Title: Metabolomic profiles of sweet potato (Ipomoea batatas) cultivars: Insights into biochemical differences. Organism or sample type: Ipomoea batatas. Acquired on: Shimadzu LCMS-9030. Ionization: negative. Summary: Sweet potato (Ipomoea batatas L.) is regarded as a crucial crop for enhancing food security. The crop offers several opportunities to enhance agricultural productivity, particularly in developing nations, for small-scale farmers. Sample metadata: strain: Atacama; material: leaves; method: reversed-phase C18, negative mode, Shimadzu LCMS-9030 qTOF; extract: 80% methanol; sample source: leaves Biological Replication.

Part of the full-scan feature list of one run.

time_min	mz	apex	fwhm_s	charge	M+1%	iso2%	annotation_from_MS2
0.51	262.9302	5.4e3	2	-	-	-
0.52	386.9396	6.3e4	2	-	-	-
0.52	388.9381	3.5e4	2	1	28	17
0.52	472.9251	2.4e4	2	-	-	-
0.52	500.9202	1.6e4	2	-	-	-
0.52	473.9263	1.5e4	2	-	-	-
0.52	502.9190	1.2e4	2	1	39	30
0.52	501.9214	9.3e3	1	-	-	-
0.52	358.9446	7.6e3	2	-	-	-
0.52	542.9035	5.9e3	2	1	52	35
0.52	360.9431	5.1e3	2	1	33	20
0.52	588.9044	4.3e3	2	1	61	38
0.52	387.9409	2.9e4	2	-	-	-
0.52	474.9240	1.8e4	1	1	42	31
0.52	426.9213	1.7e4	2	-	-	-
0.52	428.9199	1.2e4	2	1	40	27
0.52	427.9226	9.8e3	2	-	-	-
0.52	540.9040	6.8e3	2	-	-	-
0.52	541.9051	4.4e3	2	-	-	-
0.53	512.9048	4.7e3	1	-	-	-
0.53	556.8859	5.6e3	1	-	-	-
0.53	558.8849	4.6e3	1	1	43	34
0.54	272.9589	1.2e5	3	1	31	36
0.54	244.9639	1.6e4	3	-	-	-
0.54	246.9621	6.2e3	3	1	24	12
0.54	442.9056	5.8e3	1	1	42	57
0.54	245.9653	6.0e3	3	-	-	-
0.54	556.8635	5.4e3	1	-	-	-
0.54	554.8624	4.7e3	1	1	54	-
0.55	424.9080	6.4e3	1	1	46	-
0.55	114.9883	4.8e3	4	1	15	-
0.55	158.9782	3.1e4	3	1	16	15
0.55	440.8824	9.0e3	1	1	36	52
0.55	226.9658	9.0e3	1	1	17	16
0.55	242.9396	6.8e3	1	1	18	25
0.55	394.8895	4.6e3	1	-	-	-
0.58	415.1460	5.7e3	3	1	16	-
0.58	461.1518	1.9e4	3	1	19	7	C16H29O15-
0.58	471.0765	4.9e3	2	1	20	13
0.59	131.0457	7.2e3	3	-	-	-
0.59	387.1148	3.9e4	2	1	16	4
0.59	179.0559	2.5e4	7	-	-	-
0.59	341.1092	1.7e4	2	1	14	5
0.59	299.0985	6.9e3	7	1	13	-
0.59	225.0616	1.1e4	8	1	11	-
0.60	473.1632	7.5e3	1	1	26	-
0.60	371.1198	1.6e4	2	1	17	5
0.60	405.1043	1.3e4	2	1	21	-
0.60	421.0757	1.1e4	2	1	16	11
0.60	276.0336	6.1e3	2	-	-	-
0.60	292.0078	6.1e3	2	1	12	10
0.60	377.0861	3.2e4	5	1	15	36
0.60	215.0326	1.5e4	5	1	9	35
0.60	451.1230	9.1e3	4	1	17	-
0.60	607.2102	7.3e3	2	1	25	12
0.60	161.0452	6.5e3	9	-	-	-
0.61	191.0560	1.7e5	4	1	9	2
0.61	533.1732	7.1e4	2	1	23	6
0.61	404.1051	3.0e4	3	-	-	-
0.61	383.0836	8.1e3	4	-	-	-
0.61	453.1046	7.9e3	4	-	-	-
0.61	478.1423	7.3e3	3	1	18	-
0.61	165.0401	6.8e3	4	1	8	-
0.61	245.0432	4.7e3	9	1	13	-
0.62	383.1199	2.4e4	3	1	15	6	C14H23O12-
0.62	185.0218	2.2e4	8	-	-	-
0.63	527.1391	2.4e4	4	1	19	7
0.63	207.0509	1.5e4	5	-	-	-
0.63	115.0033	6.6e3	6	-	-	-
0.63	379.1058	4.7e3	2	1	19	-
0.64	133.0138	4.5e4	6	-	-	-
0.64	333.0609	6.9e3	6	-	-	-
0.66	317.0550	1.2e4	21	-	-	-
0.66	129.0189	4.4e3	12	-	-	-
0.67	439.0779	1.9e4	15	1	17	10
0.67	191.0197	2.1e5	13	1	11	-
0.67	111.0083	3.1e4	9	-	-	-
0.69	203.0196	6.1e3	13	-	-	-
0.71	193.0247	5.9e3	10	-	-	-
0.72	173.0089	1.4e4	11	-	-	-
0.72	458.9592	5.3e3	8	1	15	-
0.73	326.9435	7.9e3	8	-	-	-
0.73	421.0033	1.7e4	7	1	16	14
0.73	405.0279	1.0e4	7	1	21	-	C18H13O9S-
0.73	442.9832	4.5e3	7	-	-	-
0.74	556.9283	5.2e3	7	1	18	27
0.74	540.9515	4.9e3	7	-	-	-
0.75	310.9692	4.9e3	12	-	-	-
0.78	205.0352	4.9e3	16	-	-	-
0.80	513.1148	5.9e3	16	-	-	-
0.81	147.0296	4.7e3	8	-	-	-
0.82	312.0952	5.0e3	10	-	-	-
0.86	461.1519	7.1e3	16	1	20	-	C16H29O15-
0.87	369.0832	1.2e4	7	-	-	-
0.98	331.0674	6.4e3	7	1	21	-	C13H15O10-
1.24	301.0566	2.5e4	17	1	16	-	C12H13O9-
1.34	218.1034	6.1e3	10	-	-	-
1.36	433.0994	7.7e3	12	1	24	-
1.44	369.0830	9.2e3	17	-	-	-	C16H17O10-
1.48	355.0938	1.2e4	15	-	-	-
